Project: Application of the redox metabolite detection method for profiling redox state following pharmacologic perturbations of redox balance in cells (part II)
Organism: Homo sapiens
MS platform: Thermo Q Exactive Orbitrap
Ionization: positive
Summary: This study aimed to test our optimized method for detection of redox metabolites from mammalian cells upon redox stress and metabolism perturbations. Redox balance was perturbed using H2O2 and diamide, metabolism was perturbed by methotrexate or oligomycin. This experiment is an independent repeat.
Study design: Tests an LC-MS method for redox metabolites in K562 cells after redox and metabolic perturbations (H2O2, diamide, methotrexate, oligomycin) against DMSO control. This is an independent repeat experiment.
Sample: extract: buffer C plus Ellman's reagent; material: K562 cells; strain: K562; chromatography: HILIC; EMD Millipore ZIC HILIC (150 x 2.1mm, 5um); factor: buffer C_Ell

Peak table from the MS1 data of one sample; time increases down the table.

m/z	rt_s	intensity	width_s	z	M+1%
438.378	182	1.5e5	28	-	-
183.078	182	1.4e5	69	-	-
111.092	182	1.3e5	28	-	-
460.269	182	1.2e5	56	-	-
277.118	182	1.1e5	9	-	-
263.095	185	1.0e6	15	-	-
79.039	185	2.9e5	15	-	-
331.001	185	2.6e5	131	-	-
340.267	185	2.4e5	101	-	-
129.138	185	2.0e5	63	-	-
100.112	185	1.7e5	26	-	-
75.093	185	1.7e5	65	-	-
150.058	185	1.5e5	19	-	-
115.123	185	1.5e5	75	-	-
194.117	185	1.3e5	84	-	-
488.357	185	1.1e5	73	-	-
705.524	185	1.1e5	15	-	-
708.510	185	9.9e4	32	-	-
748.578	185	7.6e4	11	-	-
252.108	187	6.1e5	15	-	-
152.047	187	4.9e5	152	-	-
170.092	187	4.3e5	13	-	-
431.383	187	3.1e5	105	-	-
367.095	187	2.4e5	15	-	-
131.162	187	2.2e5	95	-	-
285.199	187	2.1e5	103	-	-
268.175	187	2.0e5	11	-	-
144.138	187	1.8e5	30	-	-
149.013	187	1.6e5	13	-	-
292.165	187	1.5e5	13	-	-
288.107	187	1.5e5	11	-	-
490.110	187	1.3e5	11	-	-
171.185	187	1.3e5	45	-	-
375.223	187	1.2e5	13	-	-
731.604	187	1.1e5	24	-	-
251.185	187	1.0e5	60	-	-
693.560	187	1.0e5	26	-	-
477.151	187	9.8e4	26	-	-
195.101	187	9.5e4	30	-	-
304.138	187	9.0e4	28	-	-
